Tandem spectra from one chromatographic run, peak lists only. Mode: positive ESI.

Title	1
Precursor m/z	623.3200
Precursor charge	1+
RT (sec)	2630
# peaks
• 623.3174 / 100
• 434.1667 / 59
• 417.1840 / 56
• 567.2913 / 54
• 433.1745 / 39
• 566.3332 / 22
• 511.2194 / 22
• 510.2371 / 18
• 435.1588 / 17
• 361.1878 / 8
• 336.1927 / 7
• 378.1022 / 7
• 377.1003 / 6
• 337.3030 / 5
//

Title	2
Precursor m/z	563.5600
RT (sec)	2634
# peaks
• 282.2504 / 100
• 545.4116 / 19
• 546.4480 / 10
• 265.2907 / 6
• 313.3040 / 4
• 505.4941 / 3
• 255.2700 / 3
//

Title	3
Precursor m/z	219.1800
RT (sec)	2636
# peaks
• 219.1762 / 100
• 141.0017 / 17
• 105.0458 / 2
• 95.0500 / 1
• 203.1447 / 1
//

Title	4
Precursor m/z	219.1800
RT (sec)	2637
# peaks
• 140.9830 / 100
• 149.1349 / 43
• 135.1190 / 13
• 121.0327 / 9
• 176.1364 / 8
• 105.1210 / 7
• 178.0404 / 7
• 111.1493 / 6
• 137.1308 / 6
• 164.1020 / 5
• 173.0667 / 4
• 159.1113 / 3
//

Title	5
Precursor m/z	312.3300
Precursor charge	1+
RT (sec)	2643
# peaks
• 295.2876 / 100
• 277.2764 / 58
• 240.2360 / 47
• 258.2398 / 12
• 239.2333 / 12
• 294.2333 / 10
• 242.2353 / 6
• 256.3009 / 6
• 275.3294 / 4
• 276.2787 / 4
• 257.2001 / 4
• 199.1795 / 4
• 200.2343 / 4
• 123.1061 / 4
//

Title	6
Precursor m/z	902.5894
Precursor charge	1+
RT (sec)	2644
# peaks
• 603.6652 / 100
• 601.4746 / 12
• 605.7305 / 9
• 870.7986 / 8
• 885.7570 / 8
• 864.4673 / 7
• 857.6249 / 6
• 844.6212 / 6
• 624.4987 / 6
• 577.7727 / 5
• 712.4972 / 5
• 804.6643 / 5
• 264.1598 / 4
• 792.5913 / 4
//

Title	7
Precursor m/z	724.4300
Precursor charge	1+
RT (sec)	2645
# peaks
• 724.4260 / 100
• 534.2878 / 25
• 533.2852 / 22
• 213.1264 / 12
• 214.1299 / 8
• 532.2820 / 6
• 215.1332 / 2
• 191.1442 / 2
• 192.1476 / 1
//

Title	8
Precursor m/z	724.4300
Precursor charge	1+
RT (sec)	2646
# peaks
• 534.2852 / 100
• 533.2957 / 97
• 532.3232 / 29
• 364.2296 / 29
• 361.2427 / 11
• 706.4966 / 8
• 534.9445 / 5
//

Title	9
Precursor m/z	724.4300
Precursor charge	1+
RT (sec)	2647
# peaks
• 534.3035 / 100
• 533.3087 / 90
• 364.2291 / 37
• 532.3600 / 26
• 361.2726 / 13
• 706.4927 / 8
//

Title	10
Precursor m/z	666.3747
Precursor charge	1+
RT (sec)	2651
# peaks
• 621.3152 / 100
• 509.1893 / 40
• 565.2523 / 17
• 335.1797 / 10
• 279.1166 / 9
• 453.1268 / 7
• 271.2076 / 7
• 433.1578 / 4
• 223.0534 / 3
//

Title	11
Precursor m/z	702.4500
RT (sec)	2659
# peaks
• 184.0747 / 100
• 339.2913 / 40
• 702.4430 / 30
• 313.2760 / 26
• 185.0783 / 9
• 364.2621 / 6
• 141.9172 / 5
• 141.0547 / 4
• 101.0219 / 4
//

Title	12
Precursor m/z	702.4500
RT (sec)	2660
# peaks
• 364.2257 / 100
• 390.3859 / 87
• 684.5072 / 59
• 184.0620 / 38
• 657.4371 / 23
• 685.5162 / 22
• 339.2926 / 21
• 644.3818 / 20
• 313.2223 / 16
• 392.3201 / 9
• 561.4979 / 8
• 365.4109 / 8
• 311.2463 / 6
• 484.3281 / 6
//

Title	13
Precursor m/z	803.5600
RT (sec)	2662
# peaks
• 219.1438 / 100
• 220.1236 / 96
• 786.5691 / 49
• 785.6603 / 21
• 221.1004 / 21
• 730.5471 / 18
• 729.5198 / 9
• 203.1614 / 8
• 561.5828 / 7
• 709.3931 / 5
• 728.4435 / 5
• 562.3793 / 4
• 505.3246 / 4
• 747.6565 / 3
//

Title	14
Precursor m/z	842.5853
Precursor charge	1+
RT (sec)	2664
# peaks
• 722.4487 / 100
• 824.5049 / 45
• 657.6160 / 23
• 806.6503 / 17
• 825.4918 / 16
• 823.3774 / 15
• 786.7854 / 15
• 797.2404 / 13
• 652.3276 / 13
• 723.6858 / 11
• 822.3751 / 10
• 794.6718 / 10
• 373.2777 / 10
• 826.3136 / 9
//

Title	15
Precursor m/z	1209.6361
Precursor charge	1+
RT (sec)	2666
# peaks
• 1080.5616 / 100
• 1024.5299 / 75
• 1062.4407 / 32
• 1025.9072 / 21
• 1081.6914 / 19
• 1006.5569 / 17
• 1136.6454 / 17
• 1079.8912 / 16
• 950.4412 / 12
• 1192.6289 / 8
• 918.4655 / 8
• 1082.5238 / 8
• 1066.0778 / 8
• 968.2736 / 8
//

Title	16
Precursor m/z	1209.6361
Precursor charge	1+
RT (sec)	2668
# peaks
• 1080.4542 / 100
• 1024.5059 / 47
• 1062.5565 / 21
• 1006.5894 / 19
• 1136.6470 / 9
• 1155.5862 / 8
• 968.4402 / 8
• 1013.9086 / 8
• 750.1680 / 7
• 928.8033 / 6
• 1174.5585 / 6
• 1203.9447 / 5
• 1109.8447 / 5
• 1079.5604 / 5
//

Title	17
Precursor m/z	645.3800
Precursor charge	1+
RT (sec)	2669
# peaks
• 627.5910 / 100
• 589.3306 / 58
• 628.5446 / 56
• 191.1258 / 21
• 405.9946 / 21
• 587.7362 / 20
• 610.5547 / 20
• 616.4240 / 19
• 601.3615 / 18
• 611.3886 / 17
• 433.2867 / 16
• 533.2527 / 16
• 626.6530 / 16
• 600.5700 / 15
//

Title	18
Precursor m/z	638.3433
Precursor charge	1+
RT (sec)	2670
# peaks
• 582.2502 / 100
• 526.1866 / 28
• 581.2458 / 14
• 393.0887 / 10
• 525.1863 / 7
• 394.0936 / 6
• 337.0254 / 4
• 532.2268 / 4
//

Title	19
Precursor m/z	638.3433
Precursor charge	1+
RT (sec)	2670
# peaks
• 582.3055 / 100
• 621.3227 / 58
• 581.2728 / 16
• 583.2666 / 4
//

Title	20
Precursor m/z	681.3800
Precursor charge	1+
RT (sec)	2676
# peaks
• 622.4507 / 100
• 397.1860 / 41
• 663.5777 / 28
• 646.3709 / 18
• 431.2402 / 17
• 649.3062 / 16
• 323.3052 / 13
• 653.6240 / 11
• 623.5105 / 11
• 673.0953 / 11
• 461.1808 / 11
• 339.1400 / 8
• 593.3954 / 8
• 401.2091 / 7
//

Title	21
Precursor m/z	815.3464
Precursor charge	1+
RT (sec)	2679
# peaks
• 195.0377 / 100
• 184.0747 / 66
• 116.9689 / 29
• 185.0778 / 5
• 219.1751 / 4
//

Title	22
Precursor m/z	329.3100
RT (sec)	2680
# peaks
• 98.9851 / 100
• 268.2657 / 8
• 174.9936 / 8
• 195.0372 / 4
//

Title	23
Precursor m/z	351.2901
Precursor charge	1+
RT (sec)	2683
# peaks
• 333.3087 / 100
• 351.2875 / 95
• 315.2962 / 15
• 334.3620 / 12
• 109.1284 / 12
• 123.1356 / 10
• 239.2592 / 8
• 295.3705 / 8
• 291.2900 / 7
• 253.2300 / 7
• 207.2497 / 6
• 163.1705 / 6
• 247.2079 / 6
• 261.2305 / 5
//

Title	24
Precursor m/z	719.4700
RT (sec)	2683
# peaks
• 191.1445 / 100
• 192.1481 / 61
• 184.0748 / 39
• 193.1498 / 10
• 135.0808 / 9
• 532.2293 / 7
• 185.0796 / 6
• 573.0623 / 6
• 137.9276 / 6
• 316.9127 / 5
• 117.0838 / 5
//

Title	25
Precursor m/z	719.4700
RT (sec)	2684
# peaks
• 702.4722 / 100
• 646.3899 / 22
• 701.5797 / 13
• 645.5398 / 6
• 191.1097 / 4
• 534.2687 / 4
• 533.2876 / 3
//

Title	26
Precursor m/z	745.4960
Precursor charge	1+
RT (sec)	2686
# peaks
• 644.2878 / 100
• 700.3213 / 99
• 191.0395 / 49
• 588.3114 / 30
• 410.1114 / 30
• 532.1396 / 28
• 604.4805 / 7
• 508.3305 / 6
• 219.1359 / 6
• 325.1306 / 5
• 587.7030 / 4
• 269.1838 / 3
//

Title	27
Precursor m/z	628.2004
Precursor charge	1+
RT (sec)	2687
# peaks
• 341.3694 / 100
• 371.0869 / 51
• 344.1606 / 40
• 610.6840 / 35
• 611.5447 / 34
• 445.1252 / 31
• 223.0602 / 22
• 342.3336 / 19
• 593.1850 / 11
• 571.4510 / 10
• 618.9714 / 9
• 572.2246 / 9
• 443.5303 / 9
• 565.4162 / 9
//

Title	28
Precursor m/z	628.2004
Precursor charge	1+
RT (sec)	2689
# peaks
• 341.3245 / 100
• 371.0580 / 55
• 611.4338 / 49
• 342.3304 / 34
• 344.1830 / 29
• 355.1820 / 26
• 445.2349 / 25
• 565.5491 / 20
• 593.3383 / 17
• 610.3232 / 14
• 223.1397 / 13
• 343.3896 / 11
• 568.2657 / 11
• 619.2469 / 11
//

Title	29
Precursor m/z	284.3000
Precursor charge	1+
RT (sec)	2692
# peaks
• 267.2933 / 100
• 249.2347 / 50
• 266.2168 / 43
• 102.1071 / 9
• 213.8673 / 8
• 228.2519 / 6
• 242.3060 / 6
• 186.2103 / 4
• 193.2103 / 3
• 252.1801 / 3
• 172.1870 / 3
• 200.2386 / 3
//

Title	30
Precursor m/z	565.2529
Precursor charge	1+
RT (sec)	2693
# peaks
• 509.1949 / 100
• 335.1434 / 18
• 271.1919 / 11
• 453.2519 / 7
• 279.0700 / 6
• 215.1080 / 5
• 241.1454 / 4
//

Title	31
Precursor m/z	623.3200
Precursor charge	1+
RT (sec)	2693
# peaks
• 623.3220 / 100
• 434.1604 / 21
• 433.1574 / 12
• 435.1632 / 11
• 244.9991 / 3
• 147.1180 / 3
• 378.0972 / 2
• 377.0943 / 2
• 148.1212 / 2
• 296.1151 / 1
• 189.1649 / 1
• 295.1121 / 1
• 379.1000 / 1
• 190.1688 / 1
//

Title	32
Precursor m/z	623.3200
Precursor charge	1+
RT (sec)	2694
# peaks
• 567.2750 / 100
• 434.1440 / 48
• 417.1744 / 41
• 566.3339 / 36
• 511.1946 / 35
• 433.1568 / 31
• 510.2289 / 25
• 435.1198 / 13
• 272.1879 / 9
• 336.1552 / 9
• 337.1937 / 8
• 273.1886 / 6
• 361.1054 / 6
• 242.1354 / 6
//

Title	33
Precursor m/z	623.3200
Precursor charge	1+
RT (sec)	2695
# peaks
• 567.2917 / 100
• 434.1839 / 43
• 417.1817 / 38
• 511.2425 / 38
• 566.3253 / 32
• 433.1774 / 28
• 510.2776 / 23
• 435.2106 / 12
• 336.1513 / 9
• 272.2032 / 8
• 271.2009 / 6
• 337.2545 / 6
• 378.1400 / 6
• 361.1827 / 6
//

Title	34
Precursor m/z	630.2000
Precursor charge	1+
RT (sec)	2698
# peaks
• 346.0174 / 100
• 613.3563 / 95
• 612.5621 / 73
• 595.3608 / 58
• 373.2536 / 41
• 371.1086 / 37
• 223.0427 / 35
• 447.1988 / 34
• 342.2667 / 30
• 567.4415 / 26
• 440.3100 / 25
• 611.4786 / 24
• 594.5044 / 24
• 393.3592 / 23
//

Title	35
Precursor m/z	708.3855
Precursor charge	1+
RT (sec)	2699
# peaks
• 621.3337 / 100
• 663.4851 / 65
• 667.2533 / 29
• 690.4551 / 5
• 691.5232 / 4
• 624.6423 / 4
//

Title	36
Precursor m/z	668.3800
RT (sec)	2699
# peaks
• 623.3218 / 100
• 511.1950 / 15
• 567.2581 / 13
• 622.3180 / 11
• 510.1927 / 11
• 566.2556 / 5
• 336.1837 / 4
//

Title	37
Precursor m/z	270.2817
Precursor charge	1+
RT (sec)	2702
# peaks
• 158.1252 / 100
• 253.1990 / 20
• 158.9167 / 19
• 210.1976 / 8
• 86.1234 / 6
• 213.1670 / 6
• 214.1905 / 6
• 242.1681 / 5
• 210.9862 / 5
• 199.0272 / 5
• 216.1263 / 4
• 234.2393 / 4
• 138.0899 / 4
• 226.0738 / 3
//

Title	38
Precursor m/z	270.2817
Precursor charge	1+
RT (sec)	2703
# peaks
• 158.1320 / 100
• 270.2831 / 38
• 252.1555 / 29
• 253.1863 / 11
• 215.1052 / 9
• 234.2497 / 8
• 235.1937 / 8
• 242.2001 / 7
• 156.8913 / 4
• 194.2265 / 4
• 241.2080 / 3
• 243.2067 / 3
//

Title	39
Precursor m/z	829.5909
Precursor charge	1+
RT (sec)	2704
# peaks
• 219.1180 / 100
• 812.5796 / 25
• 771.6361 / 23
• 811.5704 / 18
• 769.6730 / 11
• 773.6157 / 10
• 526.5118 / 10
• 725.7518 / 8
• 784.4093 / 8
• 203.1904 / 8
• 799.7490 / 8
• 793.5221 / 7
• 744.7367 / 7
• 626.3618 / 7
//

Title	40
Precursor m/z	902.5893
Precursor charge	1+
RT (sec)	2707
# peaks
• 885.8264 / 100
• 884.2227 / 47
• 812.4568 / 31
• 603.5239 / 30
• 779.8982 / 29
• 635.6805 / 27
• 782.5691 / 27
• 462.3055 / 19
• 846.5680 / 17
• 740.8572 / 16
• 618.6777 / 16
• 265.3043 / 15
• 804.9515 / 15
• 872.6340 / 15
//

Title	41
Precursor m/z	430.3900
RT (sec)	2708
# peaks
• 430.3925 / 100
• 297.2810 / 49
• 174.1502 / 21
• 412.3821 / 2
• 156.1395 / 2
• 360.0316 / 2
//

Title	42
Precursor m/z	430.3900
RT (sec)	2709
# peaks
• 297.2579 / 100
• 174.0747 / 19
• 412.3659 / 6
• 320.8735 / 5
• 342.0572 / 4
• 298.2573 / 3
• 343.0496 / 3
//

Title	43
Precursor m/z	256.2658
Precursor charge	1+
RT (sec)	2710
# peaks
• 224.2644 / 100
• 239.2108 / 93
• 228.2668 / 72
• 221.1801 / 59
• 142.1424 / 54
• 166.2079 / 44
• 177.9170 / 34
• 117.1339 / 31
• 197.1775 / 30
• 143.0910 / 29
• 159.0037 / 28
• 136.1593 / 23
• 214.1055 / 23
• 180.1440 / 22
//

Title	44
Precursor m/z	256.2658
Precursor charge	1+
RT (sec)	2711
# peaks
• 238.2950 / 100
• 228.2390 / 54
• 239.1808 / 35
• 164.1771 / 21
• 102.0672 / 20
• 94.1086 / 17
• 97.1069 / 15
• 180.1372 / 15
• 241.2139 / 13
• 213.1613 / 12
• 127.1176 / 12
• 145.1857 / 11
• 196.1246 / 11
• 215.1777 / 10
//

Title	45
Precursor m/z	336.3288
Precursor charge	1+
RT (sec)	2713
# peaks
• 319.2586 / 100
• 301.3211 / 35
• 280.1326 / 11
• 266.3246 / 6
• 238.2556 / 6
• 226.2721 / 5
• 240.2570 / 5
• 212.2269 / 5
• 247.2686 / 5
• 224.2250 / 4
• 151.1694 / 4
• 198.1674 / 4
• 210.2142 / 4
• 170.1585 / 3
//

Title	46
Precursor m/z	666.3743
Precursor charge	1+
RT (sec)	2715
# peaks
• 621.3147 / 100
• 509.1889 / 37
• 565.2515 / 16
• 335.1794 / 11
• 279.1163 / 8
• 453.1256 / 7
• 271.2075 / 7
• 433.1568 / 4
• 223.0533 / 3
//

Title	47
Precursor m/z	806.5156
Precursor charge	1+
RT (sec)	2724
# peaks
• 806.5134 / 100
• 370.1765 / 22
• 588.3451 / 15
• 184.0746 / 10
• 152.0078 / 6
• 219.1760 / 5
• 241.1581 / 4
//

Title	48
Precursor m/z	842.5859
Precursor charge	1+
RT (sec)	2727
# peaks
• 824.7858 / 100
• 783.0789 / 67
• 482.9299 / 53
• 787.3937 / 42
• 826.2535 / 39
• 807.8925 / 35
• 487.7568 / 33
• 559.0174 / 33
• 834.8967 / 30
• 523.5629 / 30
• 785.1306 / 28
• 786.5331 / 27
• 440.2331 / 25
• 587.9346 / 24
//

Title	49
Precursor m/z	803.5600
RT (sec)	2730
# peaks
• 219.0906 / 100
• 413.3230 / 88
• 220.1223 / 83
• 786.5394 / 53
• 785.8187 / 19
• 221.1805 / 19
• 203.1830 / 10
• 730.0641 / 8
• 618.4473 / 7
• 745.5514 / 6
• 204.1586 / 6
• 728.8090 / 6
• 617.3091 / 5
• 747.4640 / 5
//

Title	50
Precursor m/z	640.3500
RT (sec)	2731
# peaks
• 584.2549 / 100
• 312.3002 / 97
• 311.2967 / 71
• 117.0552 / 36
• 313.3033 / 35
• 528.1911 / 24
• 583.2513 / 20
• 527.1869 / 14
• 434.1648 / 13
• 331.1319 / 10
• 395.0943 / 9
• 339.0333 / 9
• 171.0614 / 8
• 511.2936 / 8
//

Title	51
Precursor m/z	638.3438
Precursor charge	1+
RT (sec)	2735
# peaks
• 582.2508 / 100
• 526.1877 / 30
• 311.2969 / 29
• 581.2458 / 14
• 393.0899 / 9
• 525.1876 / 7
• 394.0935 / 7
• 117.0556 / 6
• 337.0258 / 3
• 470.1223 / 3
//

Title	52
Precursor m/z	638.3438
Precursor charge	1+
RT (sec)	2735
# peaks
• 582.2662 / 100
• 621.2953 / 56
• 311.2723 / 15
• 581.2676 / 14
• 583.3715 / 4
//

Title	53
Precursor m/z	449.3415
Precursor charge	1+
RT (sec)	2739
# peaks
• 431.3457 / 100
• 393.3210 / 17
• 432.4238 / 14
• 413.4470 / 7
• 440.0594 / 7
• 179.0487 / 6
• 403.4027 / 6
• 377.3781 / 5
• 267.3263 / 5
• 405.4182 / 5
• 433.2756 / 5
• 441.3653 / 4
• 337.3534 / 4
• 389.4347 / 4
//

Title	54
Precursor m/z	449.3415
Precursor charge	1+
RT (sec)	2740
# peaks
• 431.3669 / 100
• 432.3920 / 25
• 393.2790 / 19
• 421.3335 / 11
• 389.3432 / 11
• 433.2009 / 10
• 351.3046 / 7
• 441.2137 / 7
• 337.2018 / 7
• 179.1414 / 6
• 335.1693 / 5
• 267.2273 / 5
• 321.3036 / 4
• 277.2829 / 4
//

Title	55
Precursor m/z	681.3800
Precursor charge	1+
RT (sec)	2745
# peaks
• 622.4502 / 100
• 621.4365 / 24
• 663.4946 / 18
• 672.6036 / 8
• 397.4005 / 7
• 475.5047 / 7
• 645.4014 / 6
• 436.2850 / 5
• 406.3041 / 4
• 369.3844 / 4
• 605.6032 / 4
• 329.1813 / 4
• 598.2271 / 4
• 596.0568 / 4
//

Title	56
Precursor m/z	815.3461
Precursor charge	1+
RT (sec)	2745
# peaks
• 195.0375 / 100
• 184.0746 / 40
• 116.9688 / 31
• 219.1760 / 5
• 185.0794 / 4
//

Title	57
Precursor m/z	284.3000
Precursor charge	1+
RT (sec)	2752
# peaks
• 267.2345 / 100
• 249.2744 / 47
• 266.1896 / 36
• 256.2776 / 10
• 88.0661 / 7
• 158.2024 / 7
• 116.1518 / 7
• 247.2883 / 5
• 228.2515 / 5
• 135.0631 / 5
• 138.1427 / 4
• 226.2013 / 3
//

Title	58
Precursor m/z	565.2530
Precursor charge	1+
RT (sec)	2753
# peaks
• 509.2029 / 100
• 335.1599 / 16
• 271.1903 / 10
• 453.1124 / 9
• 279.0785 / 7
• 215.0820 / 4
• 241.1779 / 4
//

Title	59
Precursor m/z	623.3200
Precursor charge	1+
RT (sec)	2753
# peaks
• 623.3220 / 100
• 434.1605 / 18
• 435.1628 / 10
• 433.1574 / 10
• 147.1180 / 3
• 244.9992 / 2
• 378.0979 / 2
• 377.0943 / 2
• 148.1214 / 2
• 379.0995 / 1
• 189.1651 / 1
• 296.1151 / 1
• 295.1117 / 1
• 322.0351 / 1
//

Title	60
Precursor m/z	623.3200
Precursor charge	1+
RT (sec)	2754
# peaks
• 567.3002 / 100
• 417.1498 / 53
• 434.1457 / 50
• 511.2660 / 35
• 566.3113 / 34
• 433.1921 / 29
• 510.2037 / 26
• 435.1417 / 13
• 272.1832 / 8
• 336.1727 / 8
• 337.2162 / 8
• 361.0945 / 7
• 335.2301 / 6
• 273.1901 / 6
//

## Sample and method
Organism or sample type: Mus musculus
MS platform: LTQ Orbitrap Velos
Study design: Lipidomics of mouse dendritic cells infected with wild-type West Nile virus (NY strain), compared with mock-inoculated and untreated cells. Cells were sampled over a time course from 0 to 24 hours with two biological replicates per condition.
Preparation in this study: Lipid extraction from about 2x10^5 dendritic cells; LC-MS in positive ion mode on an LTQ Orbitrap Velos.
This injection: treatment: West Nile virus wild type (WNV-NY); time: 8 h; material: dendritic cells; method: lipidomics, positive mode, LTQ Orbitrap Velos
Title: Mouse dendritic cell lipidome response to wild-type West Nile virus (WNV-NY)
